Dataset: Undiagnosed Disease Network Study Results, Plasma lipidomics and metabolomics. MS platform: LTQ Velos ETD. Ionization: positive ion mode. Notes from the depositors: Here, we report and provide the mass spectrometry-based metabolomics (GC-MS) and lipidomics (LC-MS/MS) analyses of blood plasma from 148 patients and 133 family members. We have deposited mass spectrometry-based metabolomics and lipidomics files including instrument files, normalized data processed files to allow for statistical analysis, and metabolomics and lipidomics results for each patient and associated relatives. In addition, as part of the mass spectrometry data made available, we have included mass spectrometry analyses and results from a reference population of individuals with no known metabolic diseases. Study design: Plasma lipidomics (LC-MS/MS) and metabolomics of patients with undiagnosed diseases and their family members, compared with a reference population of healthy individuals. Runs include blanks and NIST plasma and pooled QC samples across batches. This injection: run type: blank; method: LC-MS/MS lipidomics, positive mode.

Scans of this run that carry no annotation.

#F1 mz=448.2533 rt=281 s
m/z 431.2809 intensiteit 100 / m/z 430.3188 intensiteit 36 / m/z 318.2037 intensiteit 35 / m/z 169.0834 intensiteit 30 / m/z 413.2148 intensiteit 28 / m/z 123.0436 intensiteit 17 / m/z 97.0497 intensiteit 16 / m/z 115.1160 intensiteit 14 / m/z 99.0669 intensiteit 14 / m/z 371.1513 intensiteit 13 / m/z 157.1320 intensiteit 13 / m/z 109.0993 intensiteit 13 / m/z 113.0170 intensiteit 12 / m/z 204.1447 intensiteit 11 / m/z 141.1301 intensiteit 10 / m/z 111.0657 intensiteit 10 / m/z 101.1150 intensiteit 10 / m/z 403.2648 intensiteit 9 / m/z 385.2497 intensiteit 9 / m/z 429.2717 intensiteit 8 / m/z 381.2538 intensiteit 8 / m/z 301.2387 intensiteit 8 / m/z 187.0888 intensiteit 8 / m/z 125.1140 intensiteit 6 / m/z 153.1726 intensiteit 6 / m/z 95.0922 intensiteit 6 / m/z 137.1533 intensiteit 5 / m/z 171.1214 intensiteit 5 / m/z 143.0683 intensiteit 5 / m/z 243.1412 intensiteit 5 / m/z 260.2084 intensiteit 5 / m/z 131.0821 intensiteit 5 / m/z 229.2209 intensiteit 5 / m/z 203.0515 intensiteit 5 / m/z 373.2793 intensiteit 4 / m/z 135.1407 intensiteit 4

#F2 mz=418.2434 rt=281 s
m/z 123.0799 intensiteit 100 / m/z 97.0648 intensiteit 92 / m/z 99.0436 intensiteit 79 / m/z 109.1008 intensiteit 71 / m/z 225.7737 intensiteit 67 / m/z 163.1487 intensiteit 65 / m/z 158.9911 intensiteit 63 / m/z 401.2587 intensiteit 60 / m/z 99.0799 intensiteit 56 / m/z 121.1013 intensiteit 56 / m/z 123.1169 intensiteit 55 / m/z 123.0423 intensiteit 55 / m/z 145.1210 intensiteit 54 / m/z 111.0787 intensiteit 51 / m/z 194.9564 intensiteit 51 / m/z 128.0426 intensiteit 51 / m/z 401.3029 intensiteit 50 / m/z 361.1243 intensiteit 47 / m/z 266.2382 intensiteit 47 / m/z 331.1782 intensiteit 45 / m/z 401.1968 intensiteit 45

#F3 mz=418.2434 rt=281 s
m/z 401.2444 intensiteit 100 / m/z 402.2276 intensiteit 56 / m/z 361.1832 intensiteit 17 / m/z 359.2956 intensiteit 16 / m/z 373.3715 intensiteit 16 / m/z 383.3160 intensiteit 14 / m/z 384.2206 intensiteit 12 / m/z 331.2723 intensiteit 11 / m/z 293.2483 intensiteit 9 / m/z 99.1271 intensiteit 9 / m/z 123.1266 intensiteit 9 / m/z 275.1474 intensiteit 8 / m/z 375.2916 intensiteit 8 / m/z 127.0896 intensiteit 8 / m/z 265.1344 intensiteit 7 / m/z 317.1904 intensiteit 6 / m/z 342.2478 intensiteit 6 / m/z 391.4148 intensiteit 6 / m/z 271.0251 intensiteit 6 / m/z 277.2628 intensiteit 5 / m/z 345.2781 intensiteit 5 / m/z 374.2694 intensiteit 5 / m/z 299.2404 intensiteit 5 / m/z 113.1344 intensiteit 5 / m/z 251.2298 intensiteit 5 / m/z 263.1841 intensiteit 5 / m/z 289.2480 intensiteit 5 / m/z 321.2186 intensiteit 5 / m/z 363.2014 intensiteit 5 / m/z 357.2270 intensiteit 5 / m/z 101.1143 intensiteit 5 / m/z 249.1465 intensiteit 5 / m/z 137.1721 intensiteit 5 / m/z 307.2659 intensiteit 4 / m/z 355.4349 intensiteit 4 / m/z 303.2215 intensiteit 4

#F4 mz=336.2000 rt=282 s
m/z 318.2450 intensiteit 100 / m/z 319.2522 intensiteit 26 / m/z 96.9515 intensiteit 12 / m/z 301.2836 intensiteit 12 / m/z 276.1875 intensiteit 12 / m/z 222.1239 intensiteit 11 / m/z 278.1655 intensiteit 9 / m/z 290.2797 intensiteit 9 / m/z 99.0245 intensiteit 9 / m/z 101.1031 intensiteit 8 / m/z 112.9876 intensiteit 7 / m/z 123.1407 intensiteit 6 / m/z 111.0870 intensiteit 6 / m/z 206.2054 intensiteit 6 / m/z 294.2704 intensiteit 6 / m/z 131.0980 intensiteit 6 / m/z 300.2273 intensiteit 5 / m/z 204.2596 intensiteit 5 / m/z 218.2303 intensiteit 5 / m/z 285.3049 intensiteit 5 / m/z 168.1271 intensiteit 4 / m/z 125.0900 intensiteit 4 / m/z 124.0519 intensiteit 4 / m/z 155.0641 intensiteit 4 / m/z 169.2168 intensiteit 4 / m/z 164.1635 intensiteit 4 / m/z 291.2402 intensiteit 4 / m/z 182.2229 intensiteit 4 / m/z 153.1002 intensiteit 4 / m/z 159.1159 intensiteit 3 / m/z 189.1950 intensiteit 3 / m/z 95.1225 intensiteit 3 / m/z 139.0769 intensiteit 3 / m/z 121.0433 intensiteit 3 / m/z 242.2096 intensiteit 3 / m/z 237.7888 intensiteit 3

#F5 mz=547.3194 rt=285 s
m/z 529.4106 intensiteit 100 / m/z 530.2844 intensiteit 63 / m/z 417.3321 intensiteit 45 / m/z 512.3209 intensiteit 26 / m/z 487.2842 intensiteit 21 / m/z 489.3597 intensiteit 16 / m/z 528.5928 intensiteit 16 / m/z 459.3498 intensiteit 15 / m/z 427.2688 intensiteit 14 / m/z 511.4471 intensiteit 12 / m/z 501.4160 intensiteit 11 / m/z 485.4018 intensiteit 11 / m/z 359.2633 intensiteit 10 / m/z 471.2599 intensiteit 9 / m/z 405.3222 intensiteit 8 / m/z 403.1569 intensiteit 8 / m/z 449.3447 intensiteit 8 / m/z 431.2421 intensiteit 8 / m/z 303.1317 intensiteit 8 / m/z 345.2258 intensiteit 7 / m/z 470.2758 intensiteit 7 / m/z 169.1160 intensiteit 7 / m/z 363.2151 intensiteit 7 / m/z 433.2841 intensiteit 7 / m/z 473.2932 intensiteit 7 / m/z 415.2560 intensiteit 7 / m/z 484.3773 intensiteit 6 / m/z 357.2340 intensiteit 6 / m/z 343.3869 intensiteit 6 / m/z 269.1935 intensiteit 6 / m/z 341.1978 intensiteit 6 / m/z 293.1610 intensiteit 6 / m/z 123.1566 intensiteit 6 / m/z 375.2841 intensiteit 6 / m/z 538.1658 intensiteit 6 / m/z 472.2920 intensiteit 5

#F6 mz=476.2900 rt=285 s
m/z 459.2923 intensiteit 100 / m/z 458.4563 intensiteit 22 / m/z 441.2296 intensiteit 19 / m/z 346.2345 intensiteit 11 / m/z 123.0711 intensiteit 10 / m/z 113.0340 intensiteit 10 / m/z 457.4299 intensiteit 7 / m/z 399.2011 intensiteit 7 / m/z 157.0879 intensiteit 7 / m/z 169.1457 intensiteit 6 / m/z 111.0310 intensiteit 5 / m/z 416.2755 intensiteit 4 / m/z 181.2226 intensiteit 4 / m/z 99.0372 intensiteit 4 / m/z 425.3695 intensiteit 4 / m/z 409.3347 intensiteit 4 / m/z 303.3088 intensiteit 4 / m/z 329.2791 intensiteit 4 / m/z 215.1680 intensiteit 3 / m/z 413.1826 intensiteit 3 / m/z 171.1572 intensiteit 3 / m/z 137.1798 intensiteit 3 / m/z 227.2428 intensiteit 3 / m/z 153.1637 intensiteit 3 / m/z 423.1805 intensiteit 3 / m/z 385.3025 intensiteit 3 / m/z 285.2102 intensiteit 3 / m/z 232.1805 intensiteit 3 / m/z 401.1644 intensiteit 2 / m/z 115.0691 intensiteit 2 / m/z 255.1323 intensiteit 2 / m/z 121.1509 intensiteit 2 / m/z 179.0954 intensiteit 2 / m/z 440.1530 intensiteit 2 / m/z 269.2432 intensiteit 2 / m/z 155.0972 intensiteit 2

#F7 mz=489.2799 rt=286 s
m/z 471.3308 intensiteit 100 / m/z 480.7667 intensiteit 76 / m/z 472.2737 intensiteit 63 / m/z 470.6727 intensiteit 24 / m/z 454.3140 intensiteit 20 / m/z 359.2606 intensiteit 20 / m/z 429.2313 intensiteit 19 / m/z 431.2311 intensiteit 17 / m/z 453.4354 intensiteit 16 / m/z 401.2047 intensiteit 14 / m/z 443.3420 intensiteit 14 / m/z 445.2684 intensiteit 11 / m/z 412.3339 intensiteit 10 / m/z 329.1571 intensiteit 9 / m/z 357.2260 intensiteit 9 / m/z 369.2307 intensiteit 8 / m/z 255.1451 intensiteit 8 / m/z 427.4198 intensiteit 8 / m/z 415.3254 intensiteit 8 / m/z 389.2490 intensiteit 8 / m/z 297.2761 intensiteit 7 / m/z 285.1255 intensiteit 7 / m/z 375.1857 intensiteit 7 / m/z 123.0638 intensiteit 6 / m/z 399.1677 intensiteit 6 / m/z 269.1388 intensiteit 6 / m/z 283.1599 intensiteit 6 / m/z 425.2701 intensiteit 6 / m/z 253.2207 intensiteit 6 / m/z 137.1393 intensiteit 5 / m/z 413.2919 intensiteit 5 / m/z 259.2482 intensiteit 5 / m/z 153.1003 intensiteit 5 / m/z 347.0888 intensiteit 5 / m/z 341.2309 intensiteit 5 / m/z 163.1433 intensiteit 5

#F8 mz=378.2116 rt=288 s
m/z 361.1896 intensiteit 100 / m/z 360.3852 intensiteit 84 / m/z 157.1475 intensiteit 53 / m/z 115.0810 intensiteit 52 / m/z 111.1124 intensiteit 52 / m/z 97.0941 intensiteit 45 / m/z 141.1360 intensiteit 40 / m/z 248.2078 intensiteit 39 / m/z 123.1281 intensiteit 32 / m/z 113.1209 intensiteit 31 / m/z 137.1367 intensiteit 24 / m/z 95.0290 intensiteit 19 / m/z 155.1372 intensiteit 14 / m/z 151.1571 intensiteit 13 / m/z 343.2290 intensiteit 12 / m/z 159.1541 intensiteit 12 / m/z 153.1855 intensiteit 12 / m/z 287.1646 intensiteit 12 / m/z 231.2052 intensiteit 11 / m/z 318.3178 intensiteit 11 / m/z 320.3098 intensiteit 11 / m/z 139.1471 intensiteit 10 / m/z 342.2838 intensiteit 10 / m/z 120.1580 intensiteit 9 / m/z 190.1888 intensiteit 9 / m/z 152.1562 intensiteit 8 / m/z 332.3595 intensiteit 8 / m/z 179.1935 intensiteit 8 / m/z 229.0095 intensiteit 8 / m/z 191.0204 intensiteit 7 / m/z 131.0765 intensiteit 7 / m/z 359.3690 intensiteit 7 / m/z 149.1653 intensiteit 7 / m/z 188.1816 intensiteit 7 / m/z 301.1517 intensiteit 6 / m/z 125.1678 intensiteit 6

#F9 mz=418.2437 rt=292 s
m/z 401.3385 intensiteit 100 / m/z 402.3477 intensiteit 46 / m/z 361.1869 intensiteit 16 / m/z 383.2926 intensiteit 14 / m/z 359.3670 intensiteit 13 / m/z 384.3373 intensiteit 11 / m/z 363.3620 intensiteit 11 / m/z 123.1193 intensiteit 8 / m/z 345.2251 intensiteit 7 / m/z 373.3322 intensiteit 7 / m/z 305.2453 intensiteit 7 / m/z 375.3084 intensiteit 7 / m/z 377.2554 intensiteit 7 / m/z 299.1036 intensiteit 6 / m/z 265.1472 intensiteit 6 / m/z 391.3931 intensiteit 5 / m/z 342.2339 intensiteit 5 / m/z 275.2345 intensiteit 5 / m/z 357.2619 intensiteit 5 / m/z 331.2918 intensiteit 4 / m/z 231.2595 intensiteit 4 / m/z 293.2340 intensiteit 4 / m/z 289.2144 intensiteit 4 / m/z 321.2704 intensiteit 4 / m/z 97.1143 intensiteit 4 / m/z 273.3283 intensiteit 4 / m/z 374.2663 intensiteit 4 / m/z 177.1864 intensiteit 4 / m/z 203.2211 intensiteit 3 / m/z 249.2479 intensiteit 3 / m/z 141.0633 intensiteit 3 / m/z 205.1625 intensiteit 3 / m/z 195.0312 intensiteit 3 / m/z 285.0775 intensiteit 3 / m/z 113.0962 intensiteit 3 / m/z 109.1082 intensiteit 3

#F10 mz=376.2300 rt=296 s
m/z 359.2174 intensiteit 100 / m/z 157.0833 intensiteit 49 / m/z 99.0200 intensiteit 39 / m/z 341.2179 intensiteit 37 / m/z 358.3891 intensiteit 34 / m/z 113.0338 intensiteit 12 / m/z 97.0878 intensiteit 10 / m/z 169.0706 intensiteit 9 / m/z 115.0725 intensiteit 8 / m/z 299.1440 intensiteit 8 / m/z 123.0682 intensiteit 7 / m/z 171.0615 intensiteit 6 / m/z 316.2414 intensiteit 6 / m/z 109.0825 intensiteit 6 / m/z 141.0848 intensiteit 5 / m/z 111.1066 intensiteit 5 / m/z 125.0656 intensiteit 5 / m/z 340.4175 intensiteit 5 / m/z 215.1571 intensiteit 5 / m/z 301.2715 intensiteit 4 / m/z 127.0597 intensiteit 4 / m/z 139.1259 intensiteit 4 / m/z 331.1859 intensiteit 4 / m/z 183.1340 intensiteit 3 / m/z 325.2520 intensiteit 3 / m/z 246.1823 intensiteit 3 / m/z 181.1841 intensiteit 3 / m/z 167.1392 intensiteit 3 / m/z 241.1276 intensiteit 3 / m/z 213.2059 intensiteit 3 / m/z 195.1465 intensiteit 3 / m/z 271.2528 intensiteit 3 / m/z 155.1315 intensiteit 3 / m/z 165.1463 intensiteit 3 / m/z 153.1777 intensiteit 3 / m/z 143.1369 intensiteit 3

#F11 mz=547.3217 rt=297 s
m/z 529.3579 intensiteit 100 / m/z 530.4078 intensiteit 66 / m/z 417.2808 intensiteit 26 / m/z 512.3970 intensiteit 24 / m/z 489.2586 intensiteit 19 / m/z 487.3151 intensiteit 17 / m/z 511.2569 intensiteit 15 / m/z 459.3108 intensiteit 14 / m/z 427.2303 intensiteit 13 / m/z 503.3548 intensiteit 12 / m/z 415.2436 intensiteit 9 / m/z 470.0783 intensiteit 9 / m/z 538.3510 intensiteit 9 / m/z 501.3477 intensiteit 9 / m/z 485.4072 intensiteit 8 / m/z 447.3741 intensiteit 7 / m/z 471.3508 intensiteit 7 / m/z 449.2228 intensiteit 7 / m/z 453.3508 intensiteit 6 / m/z 473.3244 intensiteit 6 / m/z 405.0495 intensiteit 6 / m/z 375.2184 intensiteit 6 / m/z 401.1656 intensiteit 6 / m/z 169.0916 intensiteit 6 / m/z 359.3247 intensiteit 6 / m/z 195.1601 intensiteit 5 / m/z 319.2943 intensiteit 5 / m/z 343.3114 intensiteit 5 / m/z 341.1269 intensiteit 5 / m/z 539.0072 intensiteit 5 / m/z 385.3073 intensiteit 5 / m/z 357.2828 intensiteit 5 / m/z 433.2993 intensiteit 5 / m/z 403.2330 intensiteit 4 / m/z 335.2520 intensiteit 4 / m/z 267.2318 intensiteit 4

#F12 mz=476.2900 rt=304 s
m/z 459.2951 intensiteit 100 / m/z 458.3903 intensiteit 20 / m/z 441.1593 intensiteit 19 / m/z 346.2257 intensiteit 14 / m/z 123.1306 intensiteit 10 / m/z 113.0999 intensiteit 8 / m/z 457.4633 intensiteit 8 / m/z 157.1483 intensiteit 7 / m/z 399.3332 intensiteit 7 / m/z 425.2732 intensiteit 5 / m/z 401.3002 intensiteit 4 / m/z 416.3943 intensiteit 4 / m/z 181.1960 intensiteit 4 / m/z 153.0970 intensiteit 4 / m/z 99.0723 intensiteit 3 / m/z 329.2506 intensiteit 3 / m/z 420.3930 intensiteit 3 / m/z 111.0946 intensiteit 3 / m/z 141.1587 intensiteit 3 / m/z 171.0845 intensiteit 3 / m/z 115.1547 intensiteit 3 / m/z 137.0898 intensiteit 3 / m/z 418.2908 intensiteit 3 / m/z 232.1211 intensiteit 3 / m/z 215.1677 intensiteit 3 / m/z 413.2407 intensiteit 3 / m/z 125.1076 intensiteit 2 / m/z 165.1208 intensiteit 2 / m/z 139.1431 intensiteit 2 / m/z 169.1885 intensiteit 2 / m/z 101.1395 intensiteit 2 / m/z 121.1640 intensiteit 2 / m/z 211.1753 intensiteit 2

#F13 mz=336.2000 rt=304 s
m/z 318.2078 intensiteit 100 / m/z 318.1727 intensiteit 99 / m/z 318.2415 intensiteit 80 / m/z 164.1068 intensiteit 69 / m/z 123.0803 intensiteit 68 / m/z 97.0642 intensiteit 59 / m/z 204.1381 intensiteit 58 / m/z 222.1498 intensiteit 56 / m/z 162.1264 intensiteit 54 / m/z 248.2073 intensiteit 52 / m/z 137.0966 intensiteit 49 / m/z 138.0920 intensiteit 44 / m/z 124.0831 intensiteit 42 / m/z 131.0696 intensiteit 39 / m/z 155.1068 intensiteit 30 / m/z 263.7296 intensiteit 29 / m/z 155.0637 intensiteit 29 / m/z 281.9999 intensiteit 29 / m/z 331.0223 intensiteit 28 / m/z 310.8028 intensiteit 27 / m/z 290.2199 intensiteit 27 / m/z 152.0298 intensiteit 27

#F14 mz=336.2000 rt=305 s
m/z 318.2855 intensiteit 100 / m/z 319.2279 intensiteit 39 / m/z 278.1836 intensiteit 11 / m/z 276.2643 intensiteit 10 / m/z 97.0490 intensiteit 9 / m/z 300.2380 intensiteit 9 / m/z 293.9723 intensiteit 8 / m/z 164.1256 intensiteit 8 / m/z 99.0865 intensiteit 7 / m/z 301.1499 intensiteit 6 / m/z 290.2465 intensiteit 6 / m/z 222.2248 intensiteit 6 / m/z 204.2154 intensiteit 5 / m/z 182.1740 intensiteit 5 / m/z 141.0611 intensiteit 5 / m/z 113.0899 intensiteit 4 / m/z 218.1458 intensiteit 4 / m/z 157.1385 intensiteit 4 / m/z 274.2072 intensiteit 4 / m/z 206.0830 intensiteit 4 / m/z 238.1911 intensiteit 4 / m/z 221.1703 intensiteit 4 / m/z 180.1569 intensiteit 4 / m/z 248.1742 intensiteit 4 / m/z 251.2883 intensiteit 4 / m/z 131.1485 intensiteit 4 / m/z 139.1236 intensiteit 4 / m/z 137.1795 intensiteit 4 / m/z 292.3140 intensiteit 3 / m/z 178.2191 intensiteit 3 / m/z 308.3742 intensiteit 3 / m/z 247.2212 intensiteit 3 / m/z 124.0603 intensiteit 3 / m/z 107.1400 intensiteit 3 / m/z 191.1633 intensiteit 3 / m/z 83.0580 intensiteit 3

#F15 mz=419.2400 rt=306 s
m/z 401.2359 intensiteit 100 / m/z 402.2534 intensiteit 52 / m/z 383.2809 intensiteit 20 / m/z 359.2639 intensiteit 20 / m/z 384.1961 intensiteit 13 / m/z 363.2105 intensiteit 11 / m/z 373.3831 intensiteit 9 / m/z 357.4192 intensiteit 9 / m/z 331.3694 intensiteit 8 / m/z 361.3142 intensiteit 8 / m/z 275.0994 intensiteit 6 / m/z 123.1460 intensiteit 6 / m/z 319.2809 intensiteit 5 / m/z 157.0778 intensiteit 5 / m/z 356.3571 intensiteit 5 / m/z 377.2678 intensiteit 4 / m/z 293.2867 intensiteit 4 / m/z 271.1263 intensiteit 4 / m/z 347.3137 intensiteit 4 / m/z 279.3445 intensiteit 4 / m/z 341.1842 intensiteit 4 / m/z 289.2296 intensiteit 4 / m/z 207.1941 intensiteit 4 / m/z 299.1799 intensiteit 4 / m/z 137.1745 intensiteit 3 / m/z 195.2098 intensiteit 3 / m/z 321.1974 intensiteit 3 / m/z 233.2742 intensiteit 3 / m/z 187.2251 intensiteit 3 / m/z 291.2007 intensiteit 3 / m/z 235.1938 intensiteit 3 / m/z 197.1884 intensiteit 3 / m/z 374.1861 intensiteit 3 / m/z 265.0918 intensiteit 3 / m/z 193.1837 intensiteit 3 / m/z 375.2594 intensiteit 3

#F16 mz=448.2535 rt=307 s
m/z 431.2708 intensiteit 100 / m/z 318.1834 intensiteit 53 / m/z 169.0691 intensiteit 30 / m/z 413.2024 intensiteit 30 / m/z 99.0289 intensiteit 21 / m/z 123.0677 intensiteit 21 / m/z 371.1543 intensiteit 18 / m/z 141.1069 intensiteit 16 / m/z 113.0505 intensiteit 16 / m/z 157.0357 intensiteit 16 / m/z 115.0479 intensiteit 15 / m/z 204.1946 intensiteit 12 / m/z 381.2565 intensiteit 12 / m/z 385.1454 intensiteit 12 / m/z 187.1641 intensiteit 11 / m/z 403.3289 intensiteit 11 / m/z 301.2675 intensiteit 11 / m/z 125.1634 intensiteit 10 / m/z 97.1311 intensiteit 10 / m/z 109.1404 intensiteit 10 / m/z 101.1258 intensiteit 9 / m/z 397.2821 intensiteit 8 / m/z 137.0515 intensiteit 8 / m/z 390.3161 intensiteit 7 / m/z 127.0079 intensiteit 7 / m/z 439.8724 intensiteit 7 / m/z 388.3155 intensiteit 7 / m/z 171.0688 intensiteit 6 / m/z 243.1800 intensiteit 6 / m/z 374.2637 intensiteit 6 / m/z 155.1366 intensiteit 6 / m/z 131.1438 intensiteit 6 / m/z 167.1028 intensiteit 5 / m/z 227.1100 intensiteit 5 / m/z 165.1959 intensiteit 5 / m/z 139.0520 intensiteit 5

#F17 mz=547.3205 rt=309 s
m/z 529.3474 intensiteit 100 / m/z 530.3950 intensiteit 44 / m/z 417.1364 intensiteit 30 / m/z 512.2989 intensiteit 17 / m/z 489.3557 intensiteit 14 / m/z 459.3829 intensiteit 11 / m/z 503.4063 intensiteit 11 / m/z 487.3994 intensiteit 11 / m/z 427.3326 intensiteit 11 / m/z 501.4643 intensiteit 10 / m/z 485.4940 intensiteit 8 / m/z 473.3572 intensiteit 8 / m/z 538.7593 intensiteit 8 / m/z 343.2959 intensiteit 7 / m/z 447.3342 intensiteit 7 / m/z 359.2373 intensiteit 6 / m/z 341.2315 intensiteit 6 / m/z 511.4348 intensiteit 6 / m/z 257.2517 intensiteit 6 / m/z 123.1366 intensiteit 6 / m/z 269.1005 intensiteit 5 / m/z 475.4748 intensiteit 5 / m/z 403.2446 intensiteit 5 / m/z 379.3169 intensiteit 5 / m/z 385.2858 intensiteit 4 / m/z 431.0717 intensiteit 4 / m/z 449.1915 intensiteit 4 / m/z 471.2620 intensiteit 4 / m/z 537.8006 intensiteit 4 / m/z 267.2067 intensiteit 4 / m/z 399.3881 intensiteit 4 / m/z 251.2777 intensiteit 4 / m/z 329.2489 intensiteit 4 / m/z 357.2604 intensiteit 4 / m/z 155.1669 intensiteit 4 / m/z 335.1706 intensiteit 4

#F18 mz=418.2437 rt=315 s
m/z 401.2448 intensiteit 100 / m/z 383.1143 intensiteit 30 / m/z 400.4554 intensiteit 27 / m/z 99.1283 intensiteit 14 / m/z 157.1116 intensiteit 9 / m/z 341.1995 intensiteit 9 / m/z 123.1331 intensiteit 8 / m/z 113.1512 intensiteit 7 / m/z 97.0851 intensiteit 7 / m/z 358.2665 intensiteit 6 / m/z 330.2516 intensiteit 6 / m/z 355.2864 intensiteit 5 / m/z 127.1591 intensiteit 5 / m/z 111.0583 intensiteit 5 / m/z 169.1177 intensiteit 4 / m/z 101.0825 intensiteit 4 / m/z 373.2030 intensiteit 4 / m/z 153.1021 intensiteit 4 / m/z 399.4898 intensiteit 4 / m/z 141.0669 intensiteit 4 / m/z 139.1561 intensiteit 4 / m/z 195.2176 intensiteit 3 / m/z 179.2202 intensiteit 3 / m/z 171.1687 intensiteit 3 / m/z 125.0061 intensiteit 3 / m/z 343.3177 intensiteit 3 / m/z 269.3028 intensiteit 3 / m/z 181.1927 intensiteit 3 / m/z 283.2314 intensiteit 3 / m/z 288.2458 intensiteit 3 / m/z 183.1809 intensiteit 2 / m/z 313.2097 intensiteit 2 / m/z 367.3888 intensiteit 2 / m/z 167.1323 intensiteit 2 / m/z 227.2218 intensiteit 2 / m/z 271.2596 intensiteit 2

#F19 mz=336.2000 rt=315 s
m/z 318.2887 intensiteit 100 / m/z 319.1931 intensiteit 41 / m/z 222.2591 intensiteit 16 / m/z 276.2668 intensiteit 13 / m/z 300.2766 intensiteit 12 / m/z 123.0662 intensiteit 12 / m/z 248.2065 intensiteit 11 / m/z 97.1127 intensiteit 11 / m/z 115.1243 intensiteit 11 / m/z 278.2347 intensiteit 10 / m/z 101.0488 intensiteit 9 / m/z 301.1198 intensiteit 8 / m/z 218.1868 intensiteit 7 / m/z 294.2558 intensiteit 7 / m/z 155.0918 intensiteit 6 / m/z 189.2040 intensiteit 6 / m/z 292.2540 intensiteit 6 / m/z 111.1414 intensiteit 6 / m/z 236.1756 intensiteit 5 / m/z 109.1320 intensiteit 5 / m/z 137.1425 intensiteit 5 / m/z 272.2958 intensiteit 5 / m/z 308.2510 intensiteit 4 / m/z 277.1668 intensiteit 4 / m/z 204.1868 intensiteit 4 / m/z 131.1546 intensiteit 4 / m/z 262.2483 intensiteit 4 / m/z 124.0854 intensiteit 4 / m/z 290.0941 intensiteit 4 / m/z 159.1976 intensiteit 4 / m/z 206.2083 intensiteit 4 / m/z 138.1250 intensiteit 4 / m/z 273.7302 intensiteit 3 / m/z 121.1474 intensiteit 3 / m/z 282.3416 intensiteit 3 / m/z 139.1846 intensiteit 3

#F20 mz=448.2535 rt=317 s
m/z 431.2188 intensiteit 100 / m/z 430.3888 intensiteit 50 / m/z 318.1789 intensiteit 40 / m/z 169.0471 intensiteit 29 / m/z 413.2238 intensiteit 28 / m/z 99.0286 intensiteit 18 / m/z 141.0795 intensiteit 17 / m/z 157.1154 intensiteit 17 / m/z 109.0308 intensiteit 16 / m/z 115.0720 intensiteit 16 / m/z 429.3199 intensiteit 16 / m/z 123.0319 intensiteit 16 / m/z 97.0687 intensiteit 15 / m/z 113.0221 intensiteit 14 / m/z 403.2382 intensiteit 14 / m/z 371.2742 intensiteit 14 / m/z 127.0264 intensiteit 10 / m/z 187.0739 intensiteit 9 / m/z 381.1870 intensiteit 9 / m/z 125.0132 intensiteit 9 / m/z 204.0649 intensiteit 9 / m/z 111.0938 intensiteit 9 / m/z 101.0277 intensiteit 8 / m/z 301.1901 intensiteit 8 / m/z 397.2620 intensiteit 7 / m/z 412.4746 intensiteit 7 / m/z 385.2201 intensiteit 7 / m/z 155.0476 intensiteit 6 / m/z 227.1517 intensiteit 6 / m/z 181.0847 intensiteit 6 / m/z 171.1346 intensiteit 5 / m/z 139.1379 intensiteit 5 / m/z 153.0976 intensiteit 5 / m/z 388.4471 intensiteit 5 / m/z 183.2161 intensiteit 5 / m/z 321.3046 intensiteit 5

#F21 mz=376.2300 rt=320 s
m/z 359.2087 intensiteit 100 / m/z 157.0374 intensiteit 50 / m/z 99.0723 intensiteit 35 / m/z 341.1143 intensiteit 35 / m/z 358.3866 intensiteit 26 / m/z 97.0721 intensiteit 12 / m/z 113.0372 intensiteit 12 / m/z 169.1211 intensiteit 8 / m/z 123.0987 intensiteit 8 / m/z 299.2651 intensiteit 7 / m/z 115.0602 intensiteit 7 / m/z 316.2578 intensiteit 7 / m/z 111.0818 intensiteit 7 / m/z 141.1264 intensiteit 6 / m/z 101.0450 intensiteit 5 / m/z 357.4222 intensiteit 5 / m/z 171.1075 intensiteit 5 / m/z 155.0681 intensiteit 5 / m/z 301.1026 intensiteit 4 / m/z 109.1186 intensiteit 4 / m/z 325.3141 intensiteit 4 / m/z 331.2631 intensiteit 4 / m/z 143.0951 intensiteit 3 / m/z 183.1071 intensiteit 3 / m/z 121.1602 intensiteit 3 / m/z 313.1698 intensiteit 3 / m/z 181.0352 intensiteit 3 / m/z 127.1578 intensiteit 3 / m/z 257.2361 intensiteit 3 / m/z 205.2268 intensiteit 3 / m/z 241.1823 intensiteit 3 / m/z 271.1483 intensiteit 3 / m/z 153.1509 intensiteit 3 / m/z 138.9713 intensiteit 2 / m/z 248.2316 intensiteit 2 / m/z 203.2543 intensiteit 2

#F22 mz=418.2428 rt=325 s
m/z 401.3342 intensiteit 100 / m/z 402.2829 intensiteit 39 / m/z 359.2522 intensiteit 14 / m/z 331.2849 intensiteit 13 / m/z 363.2984 intensiteit 12 / m/z 383.3713 intensiteit 10 / m/z 373.3334 intensiteit 9 / m/z 375.2966 intensiteit 9 / m/z 400.4890 intensiteit 8 / m/z 123.1348 intensiteit 8 / m/z 361.2253 intensiteit 7 / m/z 391.3218 intensiteit 6 / m/z 275.2278 intensiteit 6 / m/z 319.3496 intensiteit 5 / m/z 305.0506 intensiteit 5 / m/z 377.3024 intensiteit 5 / m/z 137.0280 intensiteit 5 / m/z 343.2522 intensiteit 5 / m/z 299.1215 intensiteit 4 / m/z 287.2676 intensiteit 4 / m/z 279.2122 intensiteit 4 / m/z 384.3093 intensiteit 4 / m/z 315.2392 intensiteit 4 / m/z 127.1554 intensiteit 4 / m/z 278.2226 intensiteit 3 / m/z 157.1306 intensiteit 3 / m/z 293.3042 intensiteit 3 / m/z 213.1046 intensiteit 3 / m/z 321.2068 intensiteit 3 / m/z 410.9203 intensiteit 3 / m/z 111.0952 intensiteit 3 / m/z 345.1266 intensiteit 3 / m/z 99.0779 intensiteit 3 / m/z 169.1057 intensiteit 3 / m/z 231.1958 intensiteit 3 / m/z 342.1619 intensiteit 3

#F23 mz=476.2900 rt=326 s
m/z 459.3090 intensiteit 100 / m/z 458.3832 intensiteit 21 / m/z 441.2853 intensiteit 19 / m/z 346.2573 intensiteit 12 / m/z 420.3578 intensiteit 10 / m/z 123.1561 intensiteit 10 / m/z 113.0747 intensiteit 9 / m/z 457.3744 intensiteit 9 / m/z 399.2771 intensiteit 8 / m/z 157.1132 intensiteit 7 / m/z 215.0900 intensiteit 5 / m/z 111.0829 intensiteit 4 / m/z 99.1308 intensiteit 4 / m/z 181.1704 intensiteit 4 / m/z 329.1053 intensiteit 4 / m/z 115.0868 intensiteit 4 / m/z 440.4516 intensiteit 4 / m/z 416.4307 intensiteit 4 / m/z 419.4694 intensiteit 4 / m/z 409.3238 intensiteit 3 / m/z 425.4305 intensiteit 3 / m/z 401.3174 intensiteit 3 / m/z 169.1341 intensiteit 3 / m/z 211.2333 intensiteit 3 / m/z 137.1647 intensiteit 3 / m/z 303.2188 intensiteit 3 / m/z 109.1387 intensiteit 3 / m/z 431.2764 intensiteit 3 / m/z 413.3385 intensiteit 3 / m/z 171.2051 intensiteit 3 / m/z 430.4315 intensiteit 3 / m/z 141.0874 intensiteit 3 / m/z 131.0278 intensiteit 2 / m/z 153.1676 intensiteit 2 / m/z 388.3413 intensiteit 2 / m/z 439.4045 intensiteit 2

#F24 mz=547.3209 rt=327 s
m/z 529.4472 intensiteit 100 / m/z 530.3834 intensiteit 67 / m/z 417.2620 intensiteit 32 / m/z 459.3498 intensiteit 19 / m/z 512.3098 intensiteit 17 / m/z 487.4345 intensiteit 17 / m/z 528.6005 intensiteit 16 / m/z 489.4011 intensiteit 13 / m/z 511.2461 intensiteit 13 / m/z 538.7303 intensiteit 13 / m/z 485.4799 intensiteit 12 / m/z 503.4977 intensiteit 12 / m/z 501.4851 intensiteit 11 / m/z 427.3701 intensiteit 9 / m/z 433.1339 intensiteit 9 / m/z 389.3335 intensiteit 6 / m/z 357.3809 intensiteit 6 / m/z 473.3639 intensiteit 5 / m/z 359.1971 intensiteit 5 / m/z 361.2891 intensiteit 5 / m/z 211.1405 intensiteit 5 / m/z 345.3228 intensiteit 5 / m/z 449.1724 intensiteit 5 / m/z 470.2280 intensiteit 5 / m/z 458.4447 intensiteit 5 / m/z 374.3807 intensiteit 5 / m/z 283.1466 intensiteit 5 / m/z 447.4204 intensiteit 5 / m/z 287.1453 intensiteit 5 / m/z 471.4316 intensiteit 5 / m/z 443.4376 intensiteit 5 / m/z 303.2921 intensiteit 4 / m/z 415.3546 intensiteit 4 / m/z 431.3964 intensiteit 4 / m/z 302.3754 intensiteit 4 / m/z 299.2274 intensiteit 4

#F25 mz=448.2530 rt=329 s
m/z 431.2674 intensiteit 100 / m/z 430.5039 intensiteit 52 / m/z 318.2158 intensiteit 38 / m/z 413.2425 intensiteit 34 / m/z 169.0843 intensiteit 31 / m/z 115.0408 intensiteit 21 / m/z 141.1418 intensiteit 20 / m/z 99.0316 intensiteit 19 / m/z 97.0645 intensiteit 19 / m/z 429.3158 intensiteit 18 / m/z 113.0364 intensiteit 18 / m/z 123.0839 intensiteit 16 / m/z 371.1338 intensiteit 15 / m/z 109.0364 intensiteit 14 / m/z 157.1512 intensiteit 13 / m/z 403.2811 intensiteit 13 / m/z 111.0748 intensiteit 12 / m/z 187.1183 intensiteit 12 / m/z 204.1443 intensiteit 10 / m/z 397.3075 intensiteit 9 / m/z 101.0538 intensiteit 9 / m/z 385.3332 intensiteit 8 / m/z 137.0096 intensiteit 7 / m/z 139.0033 intensiteit 7 / m/z 360.2900 intensiteit 7 / m/z 125.0624 intensiteit 7 / m/z 225.2610 intensiteit 7 / m/z 388.3341 intensiteit 6 / m/z 395.2254 intensiteit 6 / m/z 165.1695 intensiteit 6 / m/z 381.2690 intensiteit 6 / m/z 401.0847 intensiteit 6 / m/z 131.1613 intensiteit 6 / m/z 227.2069 intensiteit 5 / m/z 301.1484 intensiteit 5 / m/z 171.1912 intensiteit 5

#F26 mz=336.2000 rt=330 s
m/z 318.2053 intensiteit 100 / m/z 319.1356 intensiteit 39 / m/z 222.2251 intensiteit 14 / m/z 101.0889 intensiteit 14 / m/z 300.3215 intensiteit 13 / m/z 278.2006 intensiteit 11 / m/z 285.1751 intensiteit 11 / m/z 115.0856 intensiteit 10 / m/z 276.3086 intensiteit 9 / m/z 204.2215 intensiteit 7 / m/z 141.0995 intensiteit 7 / m/z 301.1256 intensiteit 7 / m/z 85.1133 intensiteit 6 / m/z 113.0887 intensiteit 5 / m/z 272.2856 intensiteit 5 / m/z 164.2120 intensiteit 5 / m/z 248.2318 intensiteit 5 / m/z 290.3358 intensiteit 5 / m/z 218.2326 intensiteit 5 / m/z 317.2305 intensiteit 4 / m/z 280.1932 intensiteit 4 / m/z 124.0645 intensiteit 4 / m/z 277.2106 intensiteit 4 / m/z 137.1293 intensiteit 4 / m/z 246.1670 intensiteit 4 / m/z 99.0936 intensiteit 4 / m/z 206.1451 intensiteit 4 / m/z 258.9164 intensiteit 3 / m/z 192.1579 intensiteit 3 / m/z 138.0776 intensiteit 3 / m/z 294.2183 intensiteit 3 / m/z 215.1480 intensiteit 3 / m/z 95.1147 intensiteit 3 / m/z 269.2702 intensiteit 3 / m/z 189.1750 intensiteit 3 / m/z 178.1981 intensiteit 3

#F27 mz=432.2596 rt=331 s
m/z 415.2692 intensiteit 100 / m/z 414.4637 intensiteit 14 / m/z 397.2811 intensiteit 13 / m/z 113.0704 intensiteit 8 / m/z 111.0710 intensiteit 5 / m/z 157.1383 intensiteit 5 / m/z 123.1408 intensiteit 5 / m/z 355.2739 intensiteit 5 / m/z 381.2930 intensiteit 4 / m/z 302.2840 intensiteit 4 / m/z 125.1227 intensiteit 4 / m/z 413.4017 intensiteit 4 / m/z 127.0836 intensiteit 3 / m/z 171.1732 intensiteit 3 / m/z 369.2199 intensiteit 3 / m/z 167.0874 intensiteit 3 / m/z 169.0980 intensiteit 3 / m/z 153.0867 intensiteit 2 / m/z 387.2271 intensiteit 2 / m/z 181.1724 intensiteit 2 / m/z 396.2484 intensiteit 2 / m/z 115.1361 intensiteit 2 / m/z 137.1724 intensiteit 2 / m/z 357.0827 intensiteit 2

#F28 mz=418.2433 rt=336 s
m/z 401.3091 intensiteit 100 / m/z 402.2930 intensiteit 29 / m/z 363.1521 intensiteit 20 / m/z 383.3561 intensiteit 15 / m/z 331.2920 intensiteit 11 / m/z 373.3783 intensiteit 10 / m/z 359.4224 intensiteit 10 / m/z 361.2812 intensiteit 8 / m/z 319.1229 intensiteit 8 / m/z 384.3446 intensiteit 7 / m/z 123.1425 intensiteit 6 / m/z 391.3515 intensiteit 6 / m/z 411.0292 intensiteit 5 / m/z 275.2204 intensiteit 5 / m/z 377.2215 intensiteit 5 / m/z 375.3320 intensiteit 5 / m/z 317.3428 intensiteit 5 / m/z 341.2792 intensiteit 5 / m/z 307.2820 intensiteit 4 / m/z 99.1317 intensiteit 4 / m/z 291.2744 intensiteit 4 / m/z 293.1921 intensiteit 4 / m/z 109.1004 intensiteit 4 / m/z 261.2511 intensiteit 4 / m/z 342.2564 intensiteit 4 / m/z 279.1207 intensiteit 4 / m/z 345.2362 intensiteit 4 / m/z 357.3214 intensiteit 3 / m/z 315.0866 intensiteit 3 / m/z 277.2232 intensiteit 3 / m/z 137.0312 intensiteit 3 / m/z 249.1969 intensiteit 3 / m/z 149.1197 intensiteit 3 / m/z 135.1176 intensiteit 3 / m/z 139.1114 intensiteit 3 / m/z 355.3618 intensiteit 3

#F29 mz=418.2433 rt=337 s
m/z 401.2227 intensiteit 100 / m/z 383.1033 intensiteit 27 / m/z 400.3549 intensiteit 21 / m/z 341.2106 intensiteit 17 / m/z 99.0792 intensiteit 12 / m/z 157.0174 intensiteit 9 / m/z 358.2483 intensiteit 7 / m/z 113.1348 intensiteit 7 / m/z 111.1294 intensiteit 6 / m/z 123.0207 intensiteit 6 / m/z 373.2471 intensiteit 5 / m/z 97.0699 intensiteit 5 / m/z 125.0335 intensiteit 4 / m/z 399.4769 intensiteit 4 / m/z 109.0715 intensiteit 4 / m/z 355.2722 intensiteit 4 / m/z 127.1219 intensiteit 3 / m/z 195.1950 intensiteit 3 / m/z 115.0866 intensiteit 3 / m/z 155.1159 intensiteit 3 / m/z 337.2630 intensiteit 3 / m/z 153.1180 intensiteit 3 / m/z 215.1268 intensiteit 3 / m/z 101.1240 intensiteit 3 / m/z 169.1715 intensiteit 3 / m/z 141.1638 intensiteit 3 / m/z 167.1678 intensiteit 3 / m/z 343.1397 intensiteit 3 / m/z 327.1807 intensiteit 2 / m/z 340.3529 intensiteit 2 / m/z 137.1400 intensiteit 2 / m/z 367.2909 intensiteit 2 / m/z 325.3072 intensiteit 2 / m/z 361.3068 intensiteit 2 / m/z 269.2225 intensiteit 2 / m/z 344.2444 intensiteit 2

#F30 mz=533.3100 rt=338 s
m/z 515.3429 intensiteit 100 / m/z 516.3130 intensiteit 40 / m/z 524.8573 intensiteit 31 / m/z 473.3366 intensiteit 28 / m/z 403.2368 intensiteit 22 / m/z 475.2813 intensiteit 19 / m/z 498.3917 intensiteit 16 / m/z 445.3558 intensiteit 11 / m/z 497.4676 intensiteit 10 / m/z 489.3660 intensiteit 10 / m/z 413.3253 intensiteit 9 / m/z 471.4787 intensiteit 9 / m/z 487.4169 intensiteit 9 / m/z 305.2403 intensiteit 8 / m/z 343.3232 intensiteit 7 / m/z 459.3870 intensiteit 7 / m/z 329.3129 intensiteit 6 / m/z 345.2912 intensiteit 6 / m/z 433.3558 intensiteit 6 / m/z 419.3683 intensiteit 5 / m/z 525.4724 intensiteit 5 / m/z 271.1538 intensiteit 5 / m/z 435.2412 intensiteit 5 / m/z 311.3539 intensiteit 5 / m/z 387.3609 intensiteit 4 / m/z 359.3257 intensiteit 4 / m/z 443.3880 intensiteit 4 / m/z 123.1263 intensiteit 4 / m/z 327.2368 intensiteit 4 / m/z 456.3024 intensiteit 4 / m/z 347.2580 intensiteit 4 / m/z 253.3052 intensiteit 4 / m/z 283.2332 intensiteit 4 / m/z 521.9517 intensiteit 4 / m/z 429.4468 intensiteit 4 / m/z 319.2378 intensiteit 4
